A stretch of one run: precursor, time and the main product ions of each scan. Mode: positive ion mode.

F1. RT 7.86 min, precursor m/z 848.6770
184.075 <499>
789.571 <73>
789.668 <26>
790.633 <999>
845.932 <26>

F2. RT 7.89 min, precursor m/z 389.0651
116.969 <276>
134.979 <43>
195.036 <999>
371.053 <223>
389.065 <70>

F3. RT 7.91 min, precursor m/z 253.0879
59.064 <395>
88.938 <24>
114.953 <30>
116.969 <736>
134.979 <62>
152.989 <21>
195.037 <999>
253.091 <97>

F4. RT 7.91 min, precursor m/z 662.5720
265.249 <18>
271.245 <26>
289.255 <80>
298.338 <17>
337.272 <95>
339.288 <483>
363.288 <339>
365.301 <69>
367.334 <17>
550.627 <147>
625.536 <34>
627.528 <715>
644.604 <25>
645.544 <533>
660.434 <29>
660.451 <15>
662.565 <999>

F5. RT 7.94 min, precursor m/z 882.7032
184.073 <112>
464.343 <29>
824.651 <999>

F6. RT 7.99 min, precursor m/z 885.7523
184.073 <109>
825.673 <113>
826.660 <42>
827.676 <999>

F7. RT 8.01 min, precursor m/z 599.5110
59.063 <214>
67.068 <11>
564.491 <62>
564.514 <113>
599.512 <999>

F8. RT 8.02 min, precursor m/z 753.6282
295.193 <35>
321.211 <161>
339.218 <26>
377.239 <59>
591.504 <22>
633.472 <436>
634.489 <27>
693.496 <999>
694.503 <64>

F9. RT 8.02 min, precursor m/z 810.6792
184.073 <310>
262.251 <56>
264.269 <229>
600.604 <27>
612.608 <116>
614.618 <41>
627.584 <45>
630.615 <528>
648.632 <54>
751.573 <101>
792.669 <999>

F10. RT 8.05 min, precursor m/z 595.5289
236.236 <82>
237.239 <49>
239.234 <33>
257.246 <30>
264.267 <206>
265.269 <225>
282.284 <32>
283.280 <28>
313.274 <682>
339.288 <654>
547.561 <22>
559.561 <76>
575.691 <21>
577.516 <742>
577.568 <999>
595.525 <714>

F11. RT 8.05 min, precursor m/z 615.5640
313.273 <92>
314.277 <216>
315.279 <257>
316.283 <102>
339.289 <64>
340.292 <232>
341.295 <260>
342.298 <139>
578.519 <60>
579.527 <43>
580.527 <999>
598.536 <102>
615.562 <394>

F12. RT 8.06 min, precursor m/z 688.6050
239.237 <29>
313.272 <140>
315.272 <28>
339.290 <122>
341.305 <164>
387.309 <141>
389.306 <72>
415.340 <148>
579.530 <208>
653.568 <999>
671.568 <243>
688.596 <671>

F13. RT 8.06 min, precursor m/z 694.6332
100.113 <282>
321.211 <44>
322.214 <31>
407.253 <20>
579.532 <999>
634.473 <110>
694.628 <713>

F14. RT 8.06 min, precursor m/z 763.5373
116.967 <38>
184.073 <521>
185.080 <138>
195.037 <999>
577.697 <66>
617.504 <111>
703.523 <24>
703.549 <24>
735.398 <33>
761.242 <25>

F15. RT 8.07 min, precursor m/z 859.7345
184.073 <164>
801.680 <999>
859.723 <214>

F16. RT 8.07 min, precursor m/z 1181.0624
313.274 <273>
339.289 <250>
551.501 <790>
569.511 <68>
577.517 <761>
586.540 <223>
595.527 <129>
612.554 <999>
1181.050 <92>

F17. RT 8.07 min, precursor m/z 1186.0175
591.494 <424>
617.510 <999>
1186.012 <382>

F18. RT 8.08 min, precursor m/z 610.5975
59.062 <95>
59.074 <31>
266.987 <98>
281.043 <50>
311.260 <278>
313.266 <225>
337.267 <71>
337.277 <129>
339.271 <55>
339.289 <185>
355.067 <19>
371.361 <39>
552.570 <94>
575.475 <24>
575.505 <731>
593.545 <122>
610.607 <999>

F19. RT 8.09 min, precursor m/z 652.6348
59.063 <155>
236.265 <8>
265.255 <13>
337.264 <19>
339.290 <125>
353.255 <11>
355.288 <22>
355.312 <16>
355.327 <9>
379.304 <10>
409.338 <16>
547.481 <18>
576.555 <14>
576.583 <59>
603.532 <73>
616.599 <6>
617.534 <19>
617.557 <10>
634.571 <10>
634.607 <8>
634.622 <6>
634.639 <23>
650.523 <17>
650.534 <10>
652.634 <999>

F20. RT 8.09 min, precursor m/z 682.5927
59.065 <37>
62.062 <72>
70.067 <88>
88.077 <999>
88.104 <37>
89.970 <25>
100.110 <26>
236.232 <27>
314.283 <31>
316.289 <23>
369.351 <84>
383.297 <206>
440.228 <73>
497.259 <75>
497.279 <39>
552.335 <82>
553.326 <62>
553.360 <41>
577.588 <147>
609.392 <130>
609.422 <43>
646.626 <111>
647.539 <67>
664.625 <282>
665.458 <937>
665.571 <45>

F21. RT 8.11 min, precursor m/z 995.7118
184.073 <141>
801.684 <999>
995.710 <212>

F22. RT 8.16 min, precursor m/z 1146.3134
221.086 <10>
267.002 <14>
281.054 <25>
297.071 <11>
341.015 <17>
355.069 <95>
371.100 <105>
415.030 <11>
429.088 <110>
445.122 <99>
503.103 <31>
519.140 <11>
550.624 <35>
551.629 <26>
577.129 <13>
643.517 <19>
823.660 <46>
824.696 <11>
835.659 <52>
836.129 <33>
836.188 <15>
836.659 <12>
837.698 <11>
848.629 <15>
889.222 <10>
1086.581 <10>
1111.290 <116>
1146.323 <999>

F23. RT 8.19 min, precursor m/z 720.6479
55.060 <9>
83.087 <17>
100.113 <281>
184.072 <33>
253.252 <8>
262.253 <24>
263.258 <15>
319.198 <15>
320.203 <9>
321.212 <31>
322.210 <32>
369.345 <9>
395.251 <8>
579.533 <305>
603.594 <95>
605.549 <11>
621.593 <33>
660.491 <75>
703.582 <9>
718.344 <16>
720.645 <999>

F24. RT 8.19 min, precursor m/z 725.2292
59.063 <202>
195.034 <30>
232.981 <22>
324.912 <38>
366.938 <19>
427.012 <348>
449.006 <39>
451.333 <36>
531.481 <28>
602.993 <15>
603.035 <259>
621.034 <531>
641.484 <21>
643.530 <697>
643.604 <15>
665.007 <108>
665.444 <16>
665.520 <31>
722.900 <16>
725.228 <999>

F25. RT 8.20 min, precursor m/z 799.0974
184.073 <23>
217.018 <145>
250.253 <42>
252.269 <30>
264.269 <357>
265.272 <39>
282.281 <40>
411.045 <224>
587.049 <21>
588.604 <24>
600.605 <133>
601.608 <40>
602.627 <31>
605.075 <81>
618.616 <531>
619.618 <167>
636.627 <60>
637.634 <26>
780.669 <999>
781.669 <443>
799.093 <31>

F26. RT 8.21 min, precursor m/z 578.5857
81.071 <13>
95.086 <11>
195.042 <7>
265.248 <11>
266.285 <317>
284.292 <50>
284.314 <14>
312.324 <126>
312.349 <12>
384.351 <16>
560.580 <298>
561.545 <41>
576.705 <16>
578.581 <999>

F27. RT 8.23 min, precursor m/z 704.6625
59.063 <107>
184.074 <76>
185.075 <6>
185.083 <6>
262.249 <9>
264.257 <6>
369.355 <9>
417.331 <9>
450.962 <6>
626.993 <7>
628.600 <52>
646.603 <13>
669.576 <10>
669.600 <33>
687.507 <14>
687.542 <6>
702.451 <9>
704.662 <999>

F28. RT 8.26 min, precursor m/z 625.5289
59.064 <273>
195.038 <237>
221.083 <307>
237.075 <91>
237.095 <136>
281.053 <74>
282.044 <99>
295.113 <266>
296.093 <330>
296.138 <51>
299.264 <26>
327.291 <80>
431.114 <245>
565.540 <105>
590.518 <215>
625.527 <999>

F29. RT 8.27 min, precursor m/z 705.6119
59.064 <527>
125.002 <97>
184.072 <999>
185.079 <363>
186.072 <30>
195.051 <30>
590.546 <263>

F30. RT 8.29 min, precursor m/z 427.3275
59.062 <7>
86.098 <17>
93.070 <8>
104.110 <5>
118.921 <20>
135.923 <7>
136.937 <7>
162.947 <178>
180.962 <8>
184.077 <35>
217.018 <12>
222.020 <40>
232.995 <29>
240.039 <15>
264.269 <106>
265.250 <7>
295.215 <5>
308.210 <10>
324.332 <8>
324.353 <6>
344.988 <26>
376.399 <12>
388.791 <6>
412.325 <9>
417.829 <13>
418.322 <246>
418.817 <6>
427.327 <999>

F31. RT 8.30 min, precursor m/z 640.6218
195.037 <38>
252.272 <20>
253.091 <20>
264.269 <33>
265.253 <9>
282.279 <39>
300.292 <33>
318.301 <17>
338.277 <16>
339.280 <21>
340.293 <16>
340.367 <14>
341.301 <26>
342.308 <11>
371.056 <44>
603.532 <8>
604.538 <17>
604.595 <28>
604.616 <15>
605.538 <400>
622.609 <369>
623.549 <14>
638.585 <21>
640.620 <999>

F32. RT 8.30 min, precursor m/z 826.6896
184.074 <319>
654.608 <169>
778.604 <358>
779.605 <30>
797.680 <23>
815.696 <999>
816.697 <130>

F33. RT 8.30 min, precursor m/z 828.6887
184.073 <160>
185.076 <9>
264.267 <39>
282.278 <7>
618.616 <24>
630.616 <107>
632.629 <18>
648.623 <116>
666.640 <14>
810.679 <308>
815.703 <31>
816.698 <25>
817.697 <16>
818.711 <13>
825.999 <8>
828.682 <999>

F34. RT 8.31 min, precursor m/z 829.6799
184.073 <161>
185.077 <24>
264.268 <26>
265.270 <15>
617.982 <6>
619.621 <8>
630.620 <23>
631.617 <65>
633.636 <8>
648.627 <10>
649.631 <75>
667.640 <11>
771.610 <6>
778.607 <11>
810.671 <8>
811.678 <270>
815.690 <12>
817.704 <10>
821.710 <24>
826.999 <7>
829.689 <999>

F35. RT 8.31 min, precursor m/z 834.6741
184.074 <20>
361.273 <43>
392.383 <7>
474.370 <36>
484.287 <6>
518.863 <11>
614.623 <48>
615.630 <9>
632.627 <45>
633.629 <6>
693.617 <34>
776.652 <43>
794.571 <13>
805.137 <50>
805.621 <5>
805.659 <8>
815.718 <9>
816.703 <5>
831.988 <7>
834.667 <999>

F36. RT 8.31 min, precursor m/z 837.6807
654.615 <141>
778.606 <284>
834.997 <14>
837.677 <999>

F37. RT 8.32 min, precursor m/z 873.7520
184.074 <174>
815.697 <999>
873.749 <136>

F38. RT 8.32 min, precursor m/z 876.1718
125.000 <29>
184.073 <996>
185.086 <31>
530.375 <26>
556.339 <61>
654.612 <81>
655.617 <78>
778.642 <97>
779.610 <93>
815.698 <111>
816.122 <30>
816.622 <91>
816.705 <71>
817.584 <25>
817.706 <999>
818.646 <34>
818.699 <101>
818.727 <72>
837.690 <360>
837.765 <25>
838.690 <224>
838.732 <50>
845.657 <60>
845.695 <60>
846.172 <313>
854.566 <40>
873.858 <66>
876.168 <614>

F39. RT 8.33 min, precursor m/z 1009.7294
184.074 <135>
815.699 <999>
1009.725 <206>

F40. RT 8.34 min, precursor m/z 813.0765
125.003 <26>
184.073 <999>
185.077 <45>
264.270 <238>
282.279 <25>
600.998 <22>
614.618 <120>
627.543 <24>
632.631 <350>
632.672 <23>
633.631 <57>
650.645 <56>
778.616 <26>
787.659 <45>
794.684 <762>
795.696 <122>
809.645 <27>
809.671 <23>
810.633 <26>

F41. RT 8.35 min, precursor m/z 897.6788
654.620 <37>
778.605 <151>
837.679 <999>
845.660 <24>
897.679 <311>

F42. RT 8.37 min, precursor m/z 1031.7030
308.294 <38>
609.524 <24>
654.615 <30>
778.608 <121>
837.679 <999>
1014.782 <76>
1031.708 <196>

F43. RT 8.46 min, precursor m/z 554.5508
195.033 <7>
207.026 <18>
270.278 <122>
283.259 <19>
288.285 <15>
298.315 <37>
311.295 <141>
355.072 <28>
355.093 <7>
371.110 <17>
537.507 <9>
554.550 <999>

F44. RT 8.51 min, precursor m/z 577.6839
179.166 <89>
195.042 <999>

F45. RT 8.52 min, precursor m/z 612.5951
151.152 <29>
264.268 <210>
313.274 <549>
317.154 <21>
339.289 <531>
577.518 <999>
579.538 <51>
594.587 <46>
595.500 <46>
595.523 <28>
595.577 <43>
603.541 <35>
612.598 <380>

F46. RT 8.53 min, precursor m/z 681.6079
59.064 <478>
264.279 <24>
267.268 <32>
341.306 <156>
381.314 <29>
383.149 <23>
439.206 <28>
440.198 <22>
495.259 <48>
495.291 <20>
496.256 <70>
496.277 <101>
551.332 <43>
552.332 <152>
576.512 <24>
605.610 <82>
607.393 <32>
608.390 <229>
622.614 <27>
623.623 <29>
645.608 <27>
663.453 <25>
663.644 <109>
663.668 <38>
664.456 <962>
679.479 <37>
681.612 <999>

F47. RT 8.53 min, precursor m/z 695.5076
295.194 <105>
313.211 <12>
323.224 <210>
341.236 <29>
351.222 <12>
369.236 <12>
379.254 <27>
579.474 <17>
579.534 <14>
580.533 <532>
635.491 <424>
653.502 <11>
693.296 <12>
695.513 <999>

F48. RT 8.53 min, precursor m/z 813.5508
184.074 <270>
217.019 <698>
619.527 <999>
795.691 <54>
813.556 <401>

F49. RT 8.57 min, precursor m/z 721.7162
236.237 <110>
264.271 <122>
321.210 <205>
323.227 <72>
339.219 <24>
377.239 <59>
580.534 <91>
586.594 <79>
604.600 <999>
622.612 <273>
633.490 <20>
661.505 <358>
721.714 <225>

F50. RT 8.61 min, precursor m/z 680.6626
59.063 <113>
381.304 <18>
383.319 <21>
427.008 <15>
439.198 <21>
495.264 <157>
551.326 <144>
575.503 <26>
603.022 <16>
604.591 <27>
607.393 <227>
621.038 <42>
645.538 <26>
663.452 <703>
680.656 <999>

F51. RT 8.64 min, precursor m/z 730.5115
107.968 <50>
195.038 <23>
367.333 <21>
633.453 <28>
645.539 <999>
648.555 <73>
648.609 <21>
668.523 <171>
668.574 <92>
670.599 <21>
695.617 <80>
695.649 <54>
730.513 <682>

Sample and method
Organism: Homo sapiens
Sample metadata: material: fasted plasma; clinical group: healthy control; method: positive mode QTOF
Project: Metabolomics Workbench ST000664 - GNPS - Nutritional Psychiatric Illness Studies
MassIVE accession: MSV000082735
